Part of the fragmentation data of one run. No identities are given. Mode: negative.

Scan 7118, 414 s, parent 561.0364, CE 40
217.9250 100
288.9884 71
376.9910 71
326.9869 55
217.8782 54
437.0096 54
520.9973 52
541.0019 49
364.9836 48
68.9943 46

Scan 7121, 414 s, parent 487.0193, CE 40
302.9865 100
446.9852 87
426.9859 81
466.9855 78
322.9904 78
406.9959 63
342.9989 57
316.9837 42
386.9913 38
338.9878 37

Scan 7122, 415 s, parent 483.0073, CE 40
402.9776 100
218.9190 90
462.9944 79
290.9859 71
442.9898 71
422.9924 62
362.9870 58
218.9454 55
326.9871 54
382.9895 41

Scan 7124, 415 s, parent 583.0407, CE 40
174.9550 100
242.9432 39
146.9601 38
218.0553 32
310.9302 23
358.9935 16
338.9875 16
399.0045 16
378.9985 11
352.9835 8

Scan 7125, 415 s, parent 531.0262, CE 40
295.2638 100
463.2825 48
217.8122 10
78.9579 6
511.0034 5

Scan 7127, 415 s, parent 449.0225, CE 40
428.9829 100
281.2480 99
408.9909 88
388.9857 87
340.9794 62
300.9895 48
302.9865 45
368.9872 44
290.9857 36
264.9885 29

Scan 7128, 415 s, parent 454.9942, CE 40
454.9906 100
287.2227 65
414.9807 59
434.9925 48
394.9901 47
374.9830 43
290.9847 42
326.9853 37
354.9835 34
310.9927 22

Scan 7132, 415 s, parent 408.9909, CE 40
408.9888 100
388.9801 41
368.9746 39
340.9810 31
221.0858 24
300.9905 21
348.9925 19
302.9869 19
241.1804 18
328.9882 17

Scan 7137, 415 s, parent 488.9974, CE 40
218.1130 100
488.9952 80
253.2163 61
468.9939 45
428.9792 44
448.9931 43
421.2341 33
388.9886 33
408.9876 33
148.9551 29

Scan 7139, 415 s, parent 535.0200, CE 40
269.2119 100
467.2599 86
466.2564 79
270.2155 66
218.0907 38
78.9578 38
196.0375 18
251.2012 12
495.0013 11
252.2051 9

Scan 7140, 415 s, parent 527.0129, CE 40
218.0640 100
506.9928 83
314.9868 80
487.0037 75
152.9944 73
78.9577 72
426.9814 65
446.9934 63
386.9877 54
466.9871 50

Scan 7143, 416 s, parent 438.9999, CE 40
378.9814 100
219.2569 83
338.9827 77
398.9875 76
418.9944 75
358.9897 68
302.9851 39
350.9872 31
270.2148 30
352.9822 29

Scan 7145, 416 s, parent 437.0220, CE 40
269.2116 100
268.2368 41
416.9796 26
268.2003 24
396.9854 22
376.9809 20
267.2335 16
356.9822 14
267.1972 13
219.0749 13

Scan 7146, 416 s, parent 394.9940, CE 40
227.2009 100
394.9905 34
374.9835 24
354.9889 21
314.9841 18
146.9371 15
102.9473 14
190.9276 13
334.9872 13
326.9840 10

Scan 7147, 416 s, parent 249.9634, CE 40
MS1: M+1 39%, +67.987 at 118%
112.9842 100
217.8361 95
205.1588 71
113.9878 68
206.1620 24
122.0234 23
222.1499 11
123.0308 10
225.0917 9
63.0367 8

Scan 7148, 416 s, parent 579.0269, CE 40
219.1674 100
102.9555 83
112.9841 47
306.9192 39
78.9575 36
326.9843 33
374.9847 32
152.9951 32
238.9304 29
538.9965 26

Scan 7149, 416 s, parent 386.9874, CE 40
386.9845 100
366.9785 61
346.9915 42
326.9836 39
240.9886 15
290.9865 14
318.9816 13
112.9845 13
115.9193 13
316.9803 11

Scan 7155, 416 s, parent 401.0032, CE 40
340.9803 100
380.9872 75
360.9890 61
320.9925 33
300.9906 31
290.9861 31
266.9861 26
264.9902 22
352.9840 21
228.9887 19

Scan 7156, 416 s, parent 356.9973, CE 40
336.9875 100
316.9799 94
266.9853 58
288.9892 50
296.9961 46
276.9875 42
268.9828 40
290.9862 37
240.9888 35
328.9825 21

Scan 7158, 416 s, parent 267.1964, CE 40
267.1947 100
223.1122 40
115.9193 37
130.9429 26
216.9886 19
218.8863 18
226.9920 17
246.9993 16
178.9917 13
119.0489 11

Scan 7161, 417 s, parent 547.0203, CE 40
218.2086 100
78.9577 43
206.8965 41
314.9861 35
218.1830 33
466.9914 30
446.9867 29
362.9847 29
527.0004 29
506.9958 28

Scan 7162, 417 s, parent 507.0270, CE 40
284.9731 100
446.9843 41
426.9807 39
218.1817 36
486.9980 30
466.9937 29
406.9962 25
268.9445 22
314.9879 17
218.2226 16

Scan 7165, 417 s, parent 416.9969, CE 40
396.9864 100
376.9807 92
356.9758 77
290.9861 59
336.9923 40
240.9899 33
328.9842 33
326.9864 30
252.9894 29
288.9893 27

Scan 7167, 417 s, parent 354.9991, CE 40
314.9841 100
334.9891 59
266.9857 37
78.9577 34
228.9889 24
294.9814 23
274.9940 17
287.2234 17
210.9980 16
264.9904 14

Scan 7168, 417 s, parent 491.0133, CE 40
218.8478 100
470.9872 91
450.9837 81
430.9876 73
366.9814 66
410.9961 59
218.8217 51
364.9844 42
314.9868 40
390.9906 38

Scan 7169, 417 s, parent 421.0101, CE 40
253.2169 100
78.9578 71
152.9947 57
353.1111 10
400.9825 9
340.9805 9
380.9857 8
219.1589 8
285.1261 8
352.9807 8

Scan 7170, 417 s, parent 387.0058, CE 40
366.9773 100
326.9835 59
218.2585 49
346.9889 48
290.9868 30
218.2311 28
112.9845 27
318.9838 26
278.9874 22
115.9196 19

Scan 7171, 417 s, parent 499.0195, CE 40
438.9891 100
314.9850 83
398.9918 77
350.9890 71
458.9946 69
418.9819 62
112.9839 62
479.0061 60
78.9578 55
152.9938 44

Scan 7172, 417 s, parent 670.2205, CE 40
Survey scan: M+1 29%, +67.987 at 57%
466.2578 100
269.2117 99
112.9842 31
196.0376 24
78.9579 22
534.2474 21
251.2006 12
467.2653 9
155.1073 9
656.8874 7

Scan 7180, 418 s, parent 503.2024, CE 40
267.1967 100
267.2329 49
435.2177 40
78.9579 8
167.0105 6
110.9841 5
185.0212 5
483.0005 4
127.1119 4

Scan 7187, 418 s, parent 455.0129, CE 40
414.9805 100
287.2221 77
434.9928 68
290.9847 64
326.9847 58
394.9883 53
374.9886 50
328.9846 40
354.9830 38
112.9845 32

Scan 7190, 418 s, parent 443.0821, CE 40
78.9578 100
307.1075 88
205.1591 87
375.0948 46
102.9555 37
443.0843 36
402.9780 32
422.9939 22
362.9873 20
218.1194 20

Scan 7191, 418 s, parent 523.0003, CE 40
218.1386 100
523.0015 72
295.2638 54
218.1121 39
378.9824 39
503.0055 39
442.9806 37
398.9854 30
462.9916 28
326.9870 24

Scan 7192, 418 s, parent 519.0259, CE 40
283.2639 100
134.0459 95
78.9579 58
314.9855 35
499.0055 32
458.9938 31
334.9914 28
438.9898 28
248.0961 24
451.2835 23

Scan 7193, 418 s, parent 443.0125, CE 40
78.9578 100
307.1075 100
205.1590 96
375.0943 46
102.9555 40
217.8129 40
402.9787 35
422.9920 28
362.9852 22
314.9851 22

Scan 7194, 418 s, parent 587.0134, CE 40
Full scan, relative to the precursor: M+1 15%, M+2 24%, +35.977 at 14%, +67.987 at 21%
402.9819 100
78.9576 56
352.9840 54
422.9897 52
547.0055 44
442.9907 44
462.9996 38
587.0129 37
283.2630 36
526.9965 35

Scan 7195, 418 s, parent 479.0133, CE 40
281.2119 100
282.2156 22
206.8965 19
78.9578 18
458.9890 17
438.9915 12
418.9858 11
352.9859 11
398.9916 11
274.8864 10

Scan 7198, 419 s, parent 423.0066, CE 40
152.9947 100
255.2328 75
78.9578 72
254.2201 47
218.8374 45
402.9827 44
382.9898 31
342.9782 30
362.9847 30
314.9852 27

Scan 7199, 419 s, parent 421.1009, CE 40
253.2173 100
78.9578 88
152.9949 53
285.1260 14
353.1125 14
400.9883 8
380.9850 7
148.9558 7
340.9808 6
360.9958 6

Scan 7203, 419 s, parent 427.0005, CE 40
218.2361 100
366.9831 63
386.9907 50
406.9852 45
358.9923 41
112.9841 35
290.9872 34
340.9843 32
326.9875 31
346.9922 30

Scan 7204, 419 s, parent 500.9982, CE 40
500.9965 100
440.9915 57
481.0057 52
276.9890 46
78.9580 43
460.9948 42
400.9913 35
420.9867 34
326.9867 34
376.9860 31

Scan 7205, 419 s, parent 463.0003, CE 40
295.2643 100
78.9578 6
167.0106 5
110.9841 5

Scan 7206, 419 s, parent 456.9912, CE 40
456.9965 100
416.9805 72
436.9886 60
376.9833 60
396.9855 54
326.9856 27
302.9849 24
356.9940 20
288.9922 18
290.9854 18

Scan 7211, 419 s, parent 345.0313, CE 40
324.9878 100
217.9554 94
264.9879 88
217.9279 81
278.9849 68
78.9577 66
305.0008 54
284.9948 50
304.9873 46
228.9878 43

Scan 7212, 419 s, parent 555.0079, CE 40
267.2329 100
152.9944 36
78.9578 36
217.9110 35
217.8838 35
390.9788 30
268.2355 28
555.0133 23
514.9944 19
410.9856 17

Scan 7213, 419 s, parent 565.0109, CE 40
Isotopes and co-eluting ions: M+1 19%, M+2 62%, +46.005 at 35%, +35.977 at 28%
78.9578 100
525.0057 78
545.0073 71
504.9985 70
352.9850 68
320.9959 66
340.9993 59
314.9854 54
300.9900 49
380.9720 43

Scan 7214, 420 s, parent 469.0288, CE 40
217.7587 100
428.9753 53
388.9824 44
448.9819 40
408.9888 35
264.9897 29
112.9844 23
242.1756 23
340.9869 21
348.9891 18

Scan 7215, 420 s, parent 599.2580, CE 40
295.2639 100
463.2826 52
531.2723 20
78.9577 17
414.9815 11
267.2305 8
112.9841 8
470.9948 7
455.0007 7
167.0116 6

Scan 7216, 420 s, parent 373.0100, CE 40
352.9805 100
266.9851 51
332.9874 51
312.9901 46
264.9868 45
261.1292 39
292.9852 38
174.9553 29
228.9893 27
248.9948 25

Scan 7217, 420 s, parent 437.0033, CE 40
269.2119 100
268.1987 35
268.2350 27
267.1955 14
78.9578 12
251.2013 11
267.2317 8
416.9858 7
110.9840 7
376.9833 6

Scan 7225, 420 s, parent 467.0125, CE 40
269.2120 100
270.2155 31
78.9577 26
196.0368 14
251.2017 13
426.9836 10
446.9935 9
140.0103 8
155.1068 8
252.2050 6

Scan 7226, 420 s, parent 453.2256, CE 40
112.9843 100
248.9598 31
267.1960 23
180.9720 17
432.9894 6
218.7607 6
412.9855 6
78.9577 5
110.9838 5
392.9825 5

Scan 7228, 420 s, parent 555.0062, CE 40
267.2327 100
152.9952 34
78.9577 31
268.2362 23
217.9223 18
390.9812 18
112.9843 14
410.9913 14
217.9599 11
535.0027 10

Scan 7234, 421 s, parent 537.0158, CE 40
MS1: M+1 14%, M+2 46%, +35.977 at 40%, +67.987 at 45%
352.9849 100
392.9946 87
112.9843 73
516.9946 72
476.9991 61
372.9899 59
496.9995 58
436.9844 58
413.0027 57
456.9900 56

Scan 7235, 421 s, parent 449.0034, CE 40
218.1479 100
281.2486 89
428.9799 60
388.9847 50
408.9919 45
302.9870 37
368.9862 33
340.9847 30
300.9903 27
264.9896 20

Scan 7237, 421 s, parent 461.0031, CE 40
218.0446 100
440.9827 58
420.9935 51
400.9883 40
380.9811 35
312.9889 25
218.0701 23
352.9806 21
296.9972 20
314.9876 20

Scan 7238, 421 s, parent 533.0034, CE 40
296.2679 100
464.2907 53
219.7873 43
295.2636 39
78.9577 35
297.2713 26
267.1964 24
513.0067 22
452.9938 21
412.9868 21

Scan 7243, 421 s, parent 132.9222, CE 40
115.9195 100
132.9224 11
116.9196 9
117.9174 7
100.9324 5

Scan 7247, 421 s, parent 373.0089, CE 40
352.9815 100
261.1281 61
266.9870 50
312.9879 47
218.1283 46
218.1556 39
332.9893 30
355.0365 30
304.9150 30
228.9895 26

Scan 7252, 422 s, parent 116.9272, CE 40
116.9276 100
99.9245 18
100.9246 2

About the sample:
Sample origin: Edwardsiella tarda
Mass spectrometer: Agilent 6470A
Material: Bacterial cells
Strain: ATCC 15947
Medium: M9 minimal medium
Treatment: control (no arginine)
Time: 5 h
This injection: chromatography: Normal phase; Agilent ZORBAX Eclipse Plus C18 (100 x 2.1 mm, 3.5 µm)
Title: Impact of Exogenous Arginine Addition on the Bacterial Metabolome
